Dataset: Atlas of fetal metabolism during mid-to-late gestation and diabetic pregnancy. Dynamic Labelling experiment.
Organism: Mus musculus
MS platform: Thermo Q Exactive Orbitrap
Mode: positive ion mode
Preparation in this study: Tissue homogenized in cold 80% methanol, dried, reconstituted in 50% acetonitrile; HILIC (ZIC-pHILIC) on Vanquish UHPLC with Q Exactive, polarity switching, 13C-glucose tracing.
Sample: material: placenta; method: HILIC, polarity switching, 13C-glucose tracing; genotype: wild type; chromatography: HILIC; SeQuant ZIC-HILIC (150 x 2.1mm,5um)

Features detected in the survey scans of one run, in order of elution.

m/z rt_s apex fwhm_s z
147.0760 406 1.2e7 19 1
130.0496 406 1.1e7 12 1
132.0653 406 3.1e6 19 1
664.1136 406 9.3e5 15 1
222.9874 406 5.0e5 19 1
185.0317 406 4.6e5 19 1
702.0692 406 2.5e5 15 1
260.9430 406 1.7e5 19 -
129.0657 406 1.4e5 22 -
148.0732 406 9.8e4 15 -
740.0245 406 9.2e4 15 1
171.0759 406 8.8e4 25 -
212.0943 409 5.2e6 38 1
90.0552 409 1.9e6 16 1
123.0551 409 1.3e6 19 1
364.0623 409 9.4e5 12 1
290.0858 409 7.0e5 12 1
326.1067 409 5.4e5 12 1
93.0652 409 4.2e5 12 -
402.0182 409 3.7e5 12 -
308.0964 409 3.2e5 12 -
332.5603 409 2.2e5 15 2
86.0604 409 1.5e5 19 -
288.0736 409 1.4e5 12 -
110.0270 412 3.8e5 22 -
101.0711 412 2.7e5 19 -
188.1023 412 1.1e5 19 -
96.9279 415 3.7e5 40 -
133.0735 415 1.6e5 12 -
247.1391 415 1.4e5 16 1
308.0892 415 1.1e5 10 -
190.0703 415 9.3e4 9 -
258.0947 419 1.9e5 22 -
284.1052 419 1.9e5 25 -
362.0819 419 1.7e5 25 -
258.1090 422 3.0e7 25 1
148.0599 422 4.0e6 12 1
132.0694 422 7.0e5 19 -
223.9713 422 6.0e5 12 -
102.0550 422 4.8e5 16 1
261.9270 422 3.6e5 12 -
207.9975 422 1.2e5 12 -
259.1065 422 1.1e5 19 -
245.9531 422 9.9e4 12 -
387.0281 422 8.7e4 9 -
296.0647 425 9.5e6 25 1
114.0661 425 1.5e6 9 1
230.9212 425 2.5e5 22 -
132.0668 425 2.2e5 25 -
132.0924 425 2.0e5 15 -
132.0861 425 1.6e5 21 -
236.9913 425 1.1e5 19 -
133.0735 428 2.8e6 21 1
132.0711 428 1.5e6 21 -
104.1071 428 1.1e6 25 1
132.0804 428 1.0e6 18 -
170.0320 428 6.3e5 18 -
132.0831 428 5.8e5 18 -
280.0907 428 4.7e5 22 1
553.1664 428 3.2e5 15 1
113.1154 428 2.7e5 37 -
389.1775 428 2.1e5 18 -
132.0876 428 2.1e5 15 -
132.0600 428 1.9e5 15 -
343.1631 428 1.7e5 21 -
263.1452 428 1.7e5 15 -
79.0216 428 1.5e5 25 -
207.9878 428 1.4e5 18 -
152.0213 428 1.0e5 15 -
132.0764 431 2.3e8 18 1
133.0796 431 1.1e7 18 1
90.0552 431 4.6e6 18 -
114.0661 431 1.6e6 12 1
361.1635 431 3.2e5 15 -
290.0858 431 2.7e5 15 -
115.0502 431 2.3e5 18 -
226.8666 431 1.5e5 12 -
306.0060 431 1.3e5 19 -
525.1523 431 1.2e5 15 -
188.9108 431 1.1e5 12 -
87.0789 431 1.0e5 15 -
230.0949 434 3.9e6 22 1
186.1053 434 5.7e5 22 1
106.0499 434 1.6e5 21 -
268.0505 437 3.2e6 19 1
114.0662 437 8.4e5 9 -
249.0530 437 2.1e5 13 -
209.9559 437 2.0e5 12 1
129.0658 437 1.7e5 19 -
116.0342 437 1.2e5 12 -
144.0650 437 1.1e5 12 -
247.9115 437 1.1e5 13 -
190.1179 440 5.0e5 16 1
88.0396 440 2.8e5 16 -
162.0756 440 2.1e5 12 -
135.0476 440 1.4e5 12 -
158.0444 440 1.2e5 13 -
148.0600 443 3.0e6 13 1
222.0284 443 2.5e6 29 1
102.0551 443 3.3e5 16 1
254.0180 443 1.7e5 28 -
176.0549 443 1.1e5 13 -
259.9840 443 1.1e5 29 -
162.9553 443 1.1e5 26 -
250.0500 446 2.6e6 56 1
216.0624 446 3.7e5 28 1
275.0514 446 2.5e5 13 1
146.0920 450 2.4e6 16 1
192.0318 450 7.3e5 16 1
146.0267 450 4.0e5 16 -
113.1154 450 2.2e5 301 1
195.0420 450 1.7e5 16 -
160.1076 453 6.2e5 16 1
184.0814 453 2.1e5 29 -
184.0797 453 1.4e5 29 -
184.0728 456 3.4e7 29 1
87.0444 456 5.1e5 16 1
206.0546 456 4.7e5 36 1
262.0496 456 1.5e5 36 -
124.9997 456 1.4e5 32 -
185.0702 456 1.1e5 29 -
76.0397 456 9.5e4 23 -
104.0707 459 1.2e6 20 1
86.0604 459 3.9e5 13 1
98.9844 459 1.6e5 30 -
276.1178 459 1.4e5 27 1
249.0530 459 1.4e5 13 -
336.1386 459 1.1e5 26 1
173.0205 459 1.0e5 17 -
104.1071 463 1.1e5 24 -
100.0758 463 8.9e4 33 -
101.0598 463 8.8e4 20 -
176.0548 463 8.8e4 14 -
159.0760 466 7.9e5 17 1
176.1026 466 7.9e5 20 1
214.0580 466 1.8e5 23 1
560.0764 466 1.2e5 24 1
489.1125 469 1.6e6 20 1
152.0484 469 9.0e5 13 1
168.0433 469 4.2e5 17 -
325.0416 473 1.7e5 24 1
118.0610 476 1.0e7 17 1
212.0426 476 8.8e5 24 1
101.0347 476 2.7e5 17 -
329.1474 476 1.6e5 14 1
138.0545 476 1.1e5 10 -
119.0580 476 1.1e5 17 -
608.0862 480 6.4e5 24 1
204.0860 480 5.6e5 24 1
112.0506 480 1.6e5 27 1
630.0680 480 1.4e5 17 1
615.1519 483 9.1e4 20 1
209.0681 483 8.7e4 24 -
381.0776 487 2.0e5 20 1
179.9817 487 2.0e5 20 -
360.1484 487 8.6e4 30 1
156.0763 490 3.9e5 37 -
102.0551 490 1.1e5 23 -
365.1038 490 8.9e4 23 1
399.1428 493 2.3e6 13 1
428.0348 493 9.3e5 23 1
118.0861 493 6.9e5 115 -
250.0923 493 1.9e5 16 1
298.0955 493 9.8e4 16 1
450.0165 493 8.8e4 23 1
142.0260 496 4.6e6 23 1
164.0077 496 6.4e5 23 1
283.0442 496 4.7e5 16 1
120.9659 496 2.4e5 23 -
305.0260 496 2.0e5 23 1
212.0904 496 1.7e5 37 -
335.0721 496 1.1e5 23 -
353.1125 496 1.0e5 19 -
185.9897 503 1.6e5 36 -
175.0820 503 1.0e5 16 -
276.1542 509 4.7e5 23 1
142.9477 512 1.7e5 40 -
114.0912 512 1.4e5 50 -
338.0747 512 1.0e5 20 1
324.0576 516 1.9e5 23 1
447.0654 516 1.0e5 20 1
357.1211 523 1.2e5 20 1
219.0045 523 8.9e4 20 -
203.0520 526 7.8e5 17 1
484.1145 526 4.2e5 16 1
243.0255 526 1.1e5 27 1
506.0964 526 1.1e5 20 1
291.1287 532 2.7e5 20 1
522.2007 532 1.2e5 24 1
325.1115 532 9.2e4 24 1
405.0078 536 4.3e5 21 1
527.1560 536 1.8e5 27 1
164.9296 536 8.9e4 72 -
427.0934 539 4.2e5 17 1
449.0752 543 1.1e5 17 1
617.9458 543 9.2e4 28 -
205.1178 543 9.2e4 14 -
364.0637 546 4.3e5 21 1
152.0563 546 1.4e5 21 -
386.0455 546 8.9e4 21 -
